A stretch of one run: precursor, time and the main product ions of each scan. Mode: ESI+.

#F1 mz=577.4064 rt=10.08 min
mz,intensity
111.0830,2
211.0875,2
211.1317,2
237.1460,3
335.2196,5
336.2241,4
363.2490,9
389.2663,3
407.2762,30
408.2807,6
435.3080,12
436.3115,2
519.2634,5
520.2663,2
575.3829,3
575.4353,2
575.5060,4
577.4059,100

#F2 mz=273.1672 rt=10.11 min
mz,intensity
87.0437,7
158.0986,6
159.0661,16
160.0766,10
172.0789,12
175.0640,35
176.0673,5
186.0548,7
188.0701,5
189.0732,11
212.1515,7
228.1047,5
232.0612,9
256.1282,9
273.1683,100

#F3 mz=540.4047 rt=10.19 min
mz,intensity
174.0532,3
198.0918,3
256.1305,2
258.1481,100
259.1524,17
260.1643,17
261.1690,3
264.2708,4
276.1597,12
277.1612,5
282.2755,3
288.1965,6
497.2803,14
498.2853,13
499.2857,2
538.3865,3
538.4168,14
540.4057,10

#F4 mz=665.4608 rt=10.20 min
mz,intensity
158.1229,6
260.1674,8
325.1969,15
335.2187,9
353.2264,23
381.2624,7
449.2918,6
495.3341,7
496.2742,7
505.3489,15
523.3717,8
524.3624,9
551.3278,6
596.4473,6
663.3422,6
663.4357,8
663.4714,7
665.4596,100

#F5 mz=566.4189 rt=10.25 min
mz,intensity
191.0408,2
260.1644,7
282.2807,5
283.2866,3
284.1657,4
286.1796,100
287.1826,24
288.1934,18
289.2023,2
290.1205,4
304.1895,23
305.1965,4
310.3097,7
327.3349,7
564.3164,3
564.4339,3
566.4218,20

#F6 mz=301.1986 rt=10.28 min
mz,intensity
118.0725,5
120.0444,5
123.0802,5
124.0743,6
125.0951,7
132.0822,5
147.0908,6
151.0735,7
159.0815,14
159.1173,7
189.0789,7
190.0416,6
223.9735,5
240.2269,9
245.1061,5
282.1871,6
301.1983,100

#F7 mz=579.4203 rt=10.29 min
mz,intensity
165.0901,2
192.1390,3
211.1284,4
236.1265,4
239.1611,5
240.1673,3
260.1683,4
264.1237,2
363.2479,9
364.2533,2
381.2635,10
391.2820,10
392.2880,3
409.2909,28
410.2953,9
562.4190,4
577.4007,5
579.4213,100

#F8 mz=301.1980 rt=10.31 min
mz,intensity
113.0563,5
157.1317,6
162.0922,6
169.0975,5
170.0967,6
172.0706,6
175.0602,6
186.0645,6
192.0630,5
223.9805,6
225.1793,5
244.1331,6
284.1688,9
299.1811,6
299.2216,6
301.1968,100

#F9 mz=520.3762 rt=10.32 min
mz,intensity
183.0642,2
240.1379,4
260.1631,100
261.1657,26
268.1677,35
269.1717,5
518.4328,13
520.3785,3

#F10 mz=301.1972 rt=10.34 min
mz,intensity
107.0857,4
117.0687,4
159.0654,6
159.1161,7
175.0591,7
176.0710,5
239.1260,4
248.2085,4
301.1983,100

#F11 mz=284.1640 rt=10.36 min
mz,intensity
132.0460,10
146.0593,50
147.0726,17
158.0595,13
162.0551,10
171.0705,11
174.0558,19
175.0612,100
176.0684,33
186.0542,99
188.0689,33
199.0620,22
200.0724,16
202.0853,27
212.0686,15
214.0826,10
226.0789,8
284.1633,55

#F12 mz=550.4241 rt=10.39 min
mz,intensity
183.0660,3
184.0733,6
266.1570,2
268.1686,100
269.1719,23
270.1833,11
286.1804,2
363.1765,3
548.4158,2

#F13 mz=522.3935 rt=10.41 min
mz,intensity
240.1377,34
241.1396,7
242.1540,10
258.1494,9
259.1513,2
260.1635,100
261.1674,12
520.4373,2

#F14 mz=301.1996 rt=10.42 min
mz,intensity
117.0702,6
118.0877,6
121.0611,6
121.1058,5
134.0598,5
172.0891,6
174.0859,6
200.0671,6
256.1638,5
259.1205,6
284.2375,8
299.1895,5
301.1991,100

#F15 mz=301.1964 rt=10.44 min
mz,intensity
95.0849,11
105.0734,5
146.0565,10
159.0673,7
181.1157,6
187.0559,6
240.2373,6
299.3552,5
301.1978,100

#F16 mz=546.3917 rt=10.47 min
mz,intensity
159.0656,3
172.0748,2
260.1629,100
261.1674,12
262.1729,3
268.1692,15
269.1737,2
270.1853,3
284.1632,39
285.1667,4
286.1755,2
546.3943,4

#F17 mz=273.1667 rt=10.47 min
mz,intensity
146.0594,6
159.0656,16
172.0714,16
173.0833,8
175.0610,7
188.0713,6
189.0767,7
232.0607,6
237.1657,6
273.1675,100

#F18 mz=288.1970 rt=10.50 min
mz,intensity
154.9730,3
162.0527,6
172.0736,2
174.0574,7
175.0625,39
187.0584,6
188.0731,8
189.0789,4
244.1071,2
286.1814,8
288.1968,100

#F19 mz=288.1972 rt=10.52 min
mz,intensity
137.0717,2
147.0653,6
159.1003,2
160.0725,2
163.1104,2
173.0781,2
174.9914,2
175.0621,29
176.0667,3
186.0540,9
187.0562,6
188.0701,5
189.0763,5
190.0773,2
210.0825,2
286.1530,2
286.1797,5
288.1964,100

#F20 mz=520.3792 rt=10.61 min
mz,intensity
159.0777,5
160.0745,3
163.1487,2
178.0890,3
238.1190,4
239.1492,4
242.1550,24
257.1052,6
258.1490,100
259.1497,11
260.1646,25
262.1735,3
266.1524,3
270.3164,3
284.1610,5
349.1983,3
518.4327,8
520.3766,8

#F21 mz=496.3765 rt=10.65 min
mz,intensity
232.1327,13
260.1635,100
261.1672,16

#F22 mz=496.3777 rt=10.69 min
mz,intensity
159.0653,2
232.1330,100
233.1357,16
260.1643,10
286.1799,8
287.1866,3

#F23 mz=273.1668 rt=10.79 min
mz,intensity
105.0314,6
144.9918,5
146.0597,13
159.0683,17
174.0581,5
175.0637,10
175.1192,6
176.0683,7
178.0501,5
186.1264,5
214.0852,5
254.1236,5
256.1294,6
270.1829,6
271.1834,9
273.1643,100

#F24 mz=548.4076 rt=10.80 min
mz,intensity
202.0858,2
260.1645,3
268.1700,2
286.1783,100
287.1819,27
288.1888,2
548.4078,2

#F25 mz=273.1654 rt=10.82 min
mz,intensity
106.0652,5
146.0566,7
160.0759,5
173.0797,5
174.0525,6
175.0625,22
184.1113,6
212.0799,5
212.1461,6
273.1664,100

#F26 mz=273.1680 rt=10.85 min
mz,intensity
125.0570,6
130.0639,6
150.0676,7
159.0642,9
169.0896,5
173.0765,6
175.0618,6
176.0675,6
183.0968,6
186.0484,6
188.0765,8
256.1321,5
273.1674,100

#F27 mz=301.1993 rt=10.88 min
mz,intensity
98.0967,6
108.0794,5
131.0877,4
152.0708,5
159.1173,7
169.0801,4
174.0576,6
175.0686,7
268.1038,4
299.3218,4
301.2002,100

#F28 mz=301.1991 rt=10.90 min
mz,intensity
96.0890,4
117.0686,4
159.0685,5
177.0361,4
209.1856,6
240.2287,8
270.1514,5
301.1993,100

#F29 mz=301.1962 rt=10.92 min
mz,intensity
95.0451,6
112.0473,7
117.0681,7
123.0867,8
124.0826,7
144.0795,5
155.1071,6
175.1169,5
188.0699,7
191.1776,5
240.2297,5
255.1612,5
301.1970,100

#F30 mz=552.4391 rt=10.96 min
mz,intensity
159.0677,2
183.0671,3
184.0746,3
268.1673,100
269.1705,24
270.1832,83
271.1852,17
272.1923,2
288.1954,3
550.6235,30
552.4370,14

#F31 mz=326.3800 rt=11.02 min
mz,intensity
80.9729,2
85.1001,2
123.0373,2
123.0827,2
141.0713,2
154.0616,2
183.0652,2
184.2076,3
186.2216,15
187.2242,3
193.0735,2
209.0815,2
223.9764,4
225.0719,2
239.0450,2
245.9545,3
270.2244,2
326.3788,100

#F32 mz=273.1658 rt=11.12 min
mz,intensity
159.0689,14
172.0789,6
173.0819,5
186.0579,6
188.0705,10
199.1686,6
213.0759,6
271.1913,6
273.1682,100

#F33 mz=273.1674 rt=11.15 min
mz,intensity
108.0888,5
147.0816,5
158.0590,4
159.0686,18
175.0634,12
210.1267,4
212.1995,4
230.1444,4
232.0625,15
273.1685,100

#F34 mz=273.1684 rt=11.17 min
mz,intensity
100.0777,4
134.0625,4
159.0685,13
160.0714,4
172.0779,4
188.0949,5
209.1611,4
212.1570,5
231.0827,5
232.0616,9
256.1327,6
257.1519,7
273.1685,100

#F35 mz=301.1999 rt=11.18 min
mz,intensity
79.0606,7
95.0949,9
98.0968,5
117.0680,7
156.9768,4
159.1164,6
176.0701,5
187.0531,4
188.0688,4
189.0804,4
212.2444,4
214.0875,5
240.2371,5
255.1576,4
301.1989,100

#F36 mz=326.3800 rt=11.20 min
mz,intensity
71.0874,3
97.0997,2
119.0127,2
129.0838,2
135.1002,2
181.0838,2
184.2053,4
186.2222,39
187.2249,3
221.1124,2
229.1083,3
268.1659,2
322.2177,2
326.3792,100

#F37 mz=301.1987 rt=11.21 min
mz,intensity
69.0686,5
117.0678,6
136.0716,6
201.0829,6
202.0842,5
208.0787,6
286.1856,6
301.1995,100

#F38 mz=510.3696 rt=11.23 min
mz,intensity
137.0575,1
181.0822,1
205.1987,1
207.1064,1
219.1042,2
251.1238,1
263.0919,1
272.1978,3
275.1205,1
288.1914,1
302.1538,1
303.1646,1
315.1612,1
464.1877,1
494.3386,1
495.3492,1
508.4485,13
510.3722,100

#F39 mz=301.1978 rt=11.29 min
mz,intensity
97.0664,4
117.0669,4
159.1174,4
185.0419,4
197.1119,4
301.1985,100

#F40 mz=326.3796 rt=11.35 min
mz,intensity
98.9817,2
109.1026,1
137.0589,2
181.0954,1
186.0761,1
186.2208,20
187.2252,4
195.0995,1
203.0718,1
215.1290,1
266.0166,1
268.1469,1
269.1405,1
284.2979,2
326.3778,100

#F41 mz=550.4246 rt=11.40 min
mz,intensity
162.0573,3
268.1684,5
270.1840,4
286.1786,100
287.1837,19
288.1943,78
289.1971,14
550.4257,7

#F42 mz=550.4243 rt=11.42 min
mz,intensity
260.1649,2
268.1664,5
286.1783,46
287.1822,10
288.1945,100
289.1997,19
550.4269,6

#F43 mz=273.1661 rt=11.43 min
mz,intensity
129.1475,5
154.0853,4
159.0654,6
172.0763,11
173.0797,4
232.0617,25
273.1667,100

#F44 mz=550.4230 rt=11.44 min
mz,intensity
260.1650,2
286.1783,17
287.1829,2
288.1944,100
289.1979,18

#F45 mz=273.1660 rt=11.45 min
mz,intensity
102.0869,8
125.0755,8
144.9940,5
146.9892,7
150.1035,7
159.0672,9
160.0759,7
162.1277,6
172.0750,8
175.0607,17
183.9831,6
232.0622,11
240.1519,6
273.1660,100

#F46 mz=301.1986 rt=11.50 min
mz,intensity
146.0699,6
159.1145,5
301.2009,100

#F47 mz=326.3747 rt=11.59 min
mz,intensity
86.1053,2
121.0620,2
132.9836,2
184.2039,3
186.2190,17
186.2418,2
187.2253,3
227.0859,2
326.3758,100

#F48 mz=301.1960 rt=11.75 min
mz,intensity
197.1153,5
212.2435,6
255.1507,7
299.2238,4
301.1957,100

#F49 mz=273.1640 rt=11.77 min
mz,intensity
175.0601,11
186.0529,6
196.0753,6
232.0496,7
233.0604,5
273.1649,100

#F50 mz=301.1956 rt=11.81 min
mz,intensity
88.0717,5
111.0792,6
117.0682,7
255.1659,6
301.1968,100

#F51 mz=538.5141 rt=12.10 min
mz,intensity
252.2661,14
257.2646,3
264.2657,100
265.2683,20
282.2753,17
283.2794,10
520.5049,6

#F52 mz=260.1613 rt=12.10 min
mz,intensity
118.0613,4
127.0352,4
147.0703,7
161.0642,8
175.0607,38
176.0653,8
188.0701,11
260.1620,100

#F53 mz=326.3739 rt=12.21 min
mz,intensity
71.0838,2
158.0831,2
185.2102,2
186.2198,23
187.2195,3
229.1003,5
326.3741,100

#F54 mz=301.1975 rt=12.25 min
mz,intensity
119.0837,6
240.2326,16
301.1975,100

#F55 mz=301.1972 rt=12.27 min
mz,intensity
105.0689,5
117.0672,8
133.9889,5
159.1116,6
185.0742,5
240.2357,5
242.1721,5
255.1550,5
301.1991,100

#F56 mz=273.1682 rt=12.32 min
mz,intensity
175.0870,5
232.0643,14
233.0654,5
234.0592,5
273.1672,100

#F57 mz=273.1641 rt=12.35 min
mz,intensity
193.0427,5
232.0590,15
273.1649,100

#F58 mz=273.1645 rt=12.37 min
mz,intensity
121.1013,4
144.9932,6
159.0662,11
200.0696,4
217.1011,5
246.1276,5
273.1635,100

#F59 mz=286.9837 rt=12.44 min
mz,intensity
107.0844,18
144.0780,12
144.1046,16
147.0660,13
160.0691,14
174.0524,12
175.0616,100
176.0647,27
186.0520,81
187.0567,22
188.0731,34
210.0784,13
215.1156,29
239.0216,13
244.1723,13
245.1105,16
268.1613,18

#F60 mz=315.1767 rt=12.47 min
mz,intensity
153.0551,6
171.0988,5
175.0650,5
179.0726,6
229.1386,6
232.0627,11
268.3002,5
269.1724,5
279.2766,5
313.3242,5
313.3659,10
315.1783,100

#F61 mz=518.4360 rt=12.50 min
mz,intensity
97.1026,2
104.9917,2
122.0660,1
137.0607,2
181.0857,3
195.0599,2
223.0941,2
232.0564,2
255.1252,2
260.1687,1
371.2018,2
431.3639,1
437.3253,2
461.2881,2
476.3940,2
503.4095,3
516.3651,1
518.4354,100

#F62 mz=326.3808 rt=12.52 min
mz,intensity
72.0443,1
95.0851,1
123.0946,1
139.0732,1
157.0854,2
183.0667,1
184.2100,3
185.1133,1
186.2039,3
186.2240,21
187.2302,3
239.0933,1
243.1586,1
245.9629,1
265.0854,1
286.9907,2
310.3214,1
326.3814,100

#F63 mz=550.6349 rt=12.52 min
mz,intensity
71.0865,1
123.0452,1
137.0603,2
157.0550,1
181.0513,2
181.0824,1
208.0802,1
232.0637,1
235.0982,1
286.1841,1
287.1861,1
288.1928,1
298.3505,2
313.1829,1
362.2728,1
421.3268,1
543.2497,1
550.6343,100

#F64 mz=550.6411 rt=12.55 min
mz,intensity
140.0435,1
232.0629,1
235.1708,1
254.0499,1
283.2742,1
286.1846,1
286.9979,1
287.1534,1
298.3456,1
299.3575,1
300.9119,1
307.1612,1
313.1890,2
314.2192,1
329.2070,1
454.2132,1
495.1899,1
550.6403,100

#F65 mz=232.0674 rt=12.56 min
mz,intensity
80.9467,3
100.0763,4
107.0664,3
128.1104,5
135.0079,3
144.9976,26
232.0676,100

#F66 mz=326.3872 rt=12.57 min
mz,intensity
71.0864,2
80.9467,1
104.9962,1
118.1249,1
146.0735,1
157.0637,1
157.0853,1
184.2105,3
184.8916,1
185.2190,1
186.2254,21
187.2303,4
243.1650,1
253.1069,1
268.2716,2
270.1792,1
289.1110,1
326.3869,100

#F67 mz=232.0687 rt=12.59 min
mz,intensity
128.1078,5
144.9971,39
157.0528,3
232.0697,100

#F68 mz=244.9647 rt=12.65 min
mz,intensity
80.9511,100
86.0986,5
96.0858,8
104.9970,60
124.0911,4
140.0759,10
162.9570,6
163.0435,5
185.8961,5

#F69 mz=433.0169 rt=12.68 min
mz,intensity
104.9950,100
187.0003,94
188.0038,4
269.0058,19

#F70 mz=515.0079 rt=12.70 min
mz,intensity
104.9919,54
186.9950,100
187.9998,5
268.9983,50
270.0020,4

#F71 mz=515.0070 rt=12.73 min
mz,intensity
104.9916,54
186.9946,100
187.9982,3
268.9979,50
270.0026,3

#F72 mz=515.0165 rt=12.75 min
mz,intensity
104.9938,63
186.9983,100
188.0025,5
210.0523,2
269.0026,46
270.0069,3

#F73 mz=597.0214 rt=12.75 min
mz,intensity
104.9936,37
186.9983,100
188.0029,4
269.0033,88
270.0068,5
433.0129,4

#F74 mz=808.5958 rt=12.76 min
mz,intensity
86.0978,8
95.0873,2
146.9842,100
147.9872,3
184.0760,9
603.5478,11
604.5502,5
605.5613,10
606.5679,3
625.5278,36
626.5323,13
627.5425,24
628.5462,12
749.5243,34
750.5270,16
751.5373,29
752.5450,9
808.5974,70

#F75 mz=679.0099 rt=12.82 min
mz,intensity
104.9915,11
186.9939,41
244.9545,3
268.9965,100
270.0009,9
351.0038,4
433.0018,12
515.0098,3

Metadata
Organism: Pseudomonas aeruginosa
Instrument: impact
Time: 72 h
Strain: PAO1
Setting: static 24-well plate, 37 C
Porcine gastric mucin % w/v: 1
Medium: ASMDM artificial sputum medium
Project: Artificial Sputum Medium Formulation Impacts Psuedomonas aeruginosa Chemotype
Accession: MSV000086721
